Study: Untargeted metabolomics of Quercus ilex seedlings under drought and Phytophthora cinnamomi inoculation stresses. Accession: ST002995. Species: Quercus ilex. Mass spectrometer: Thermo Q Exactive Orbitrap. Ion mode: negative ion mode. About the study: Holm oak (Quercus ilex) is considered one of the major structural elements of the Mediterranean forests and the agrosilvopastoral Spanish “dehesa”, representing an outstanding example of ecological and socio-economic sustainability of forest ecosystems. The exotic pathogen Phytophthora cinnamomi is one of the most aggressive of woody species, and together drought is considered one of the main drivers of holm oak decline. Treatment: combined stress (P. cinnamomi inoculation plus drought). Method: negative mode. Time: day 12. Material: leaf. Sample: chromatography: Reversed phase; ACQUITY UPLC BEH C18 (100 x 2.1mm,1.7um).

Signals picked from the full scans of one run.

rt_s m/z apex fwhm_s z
348 365.1813 1.8e6 4 -
348 361.0927 1.4e6 3 -
348 403.1607 1.3e6 4 1
348 525.1973 1.2e6 3 -
348 171.0662 1.1e6 7 -
348 473.1275 7.4e5 3 -
348 673.2138 5.9e5 3 1
349 573.2338 3.6e6 5 1
349 619.2393 1.1e6 7 1
349 165.0919 1.0e6 3 -
349 445.0411 7.6e5 4 -
349 375.1294 7.1e5 6 -
349 393.1557 6.8e5 3 -
349 470.1778 6.7e5 4 -
349 161.0606 5.1e5 3 -
349 341.0663 4.5e5 7 -
350 895.1209 2.3e6 3 1
350 515.0438 2.0e6 4 1
350 499.2033 1.9e6 3 -
350 393.1766 1.6e6 5 -
350 345.1188 1.1e6 4 -
350 811.2815 8.5e5 4 1
350 713.0965 8.2e5 3 -
350 134.8945 6.7e5 8 -
350 463.0538 6.6e5 6 -
350 315.0721 4.6e5 3 -
350 495.0781 4.4e5 3 -
350 477.0672 4.1e5 7 -
351 401.0487 3.8e6 3 1
351 565.1921 2.0e6 3 -
351 345.0977 1.3e6 4 1
351 557.2241 8.8e5 4 -
351 433.1712 7.4e5 7 1
351 355.0432 3.9e5 3 -
351 511.2270 3.6e5 7 -
352 595.2604 1.5e6 8 -
352 517.1919 1.3e6 3 1
352 911.1526 1.1e6 5 1
352 443.1322 8.6e5 4 -
352 651.2483 8.3e5 4 -
352 629.1143 7.6e5 4 -
352 183.1024 7.5e5 14 -
352 435.0931 6.7e5 6 -
352 599.0646 6.3e5 4 -
352 597.1805 5.1e5 6 -
352 207.1025 4.7e5 4 -
352 681.2369 4.1e5 4 -
352 437.1663 3.9e5 4 -
352 461.0725 3.4e6 3 1
352 561.0650 2.7e6 4 1
352 483.1869 1.2e6 5 1
352 645.2554 1.2e6 4 1
352 927.1831 9.4e5 3 -
352 581.0234 8.3e5 3 -
352 595.0393 6.5e5 5 -
352 583.0473 6.4e5 3 -
352 749.0627 5.6e5 3 -
352 499.0650 5.5e5 4 -
352 443.1537 5.2e5 5 -
352 435.2242 3.6e5 3 -
352 194.9057 3.5e5 8 -
353 433.2077 4.1e6 7 1
353 112.9821 2.4e6 6 -
353 112.9816 2.3e6 19 -
353 316.9935 1.8e6 3 1
353 331.0093 1.7e6 3 1
353 368.9860 1.1e6 4 -
353 575.1946 9.4e5 5 1
353 481.1139 9.0e5 3 -
353 713.2661 8.2e5 4 1
353 603.0050 7.4e5 3 -
353 349.0198 7.1e5 3 -
353 491.1917 6.7e5 2 -
353 343.1395 6.4e5 4 -
353 363.0355 6.1e5 3 -
353 344.9884 5.9e5 4 -
353 379.0304 4.6e5 4 -
353 445.9214 3.8e5 4 -
353 347.0043 3.8e5 3 -
353 875.3128 3.8e5 4 -
354 435.1084 3.8e6 4 1
354 501.1953 2.9e6 3 1
354 549.1011 2.6e6 3 1
354 249.0800 2.3e6 3 -
354 501.1615 1.3e6 3 -
354 623.2189 1.1e6 4 1
354 585.2177 6.6e5 4 -
354 605.1850 6.4e5 6 1
354 555.2071 6.1e5 4 -
354 307.1397 5.1e5 3 -
354 491.1561 4.9e5 2 -
354 651.2011 4.7e5 3 -
354 521.2236 4.5e5 7 -
354 527.1375 3.7e5 5 -
354 497.2239 3.6e5 7 -
355 549.1222 3.7e6 3 1
355 563.2340 3.7e6 3 1
355 589.2292 3.1e6 4 1
355 653.2061 2.3e6 5 1
355 607.2004 8.9e5 5 1
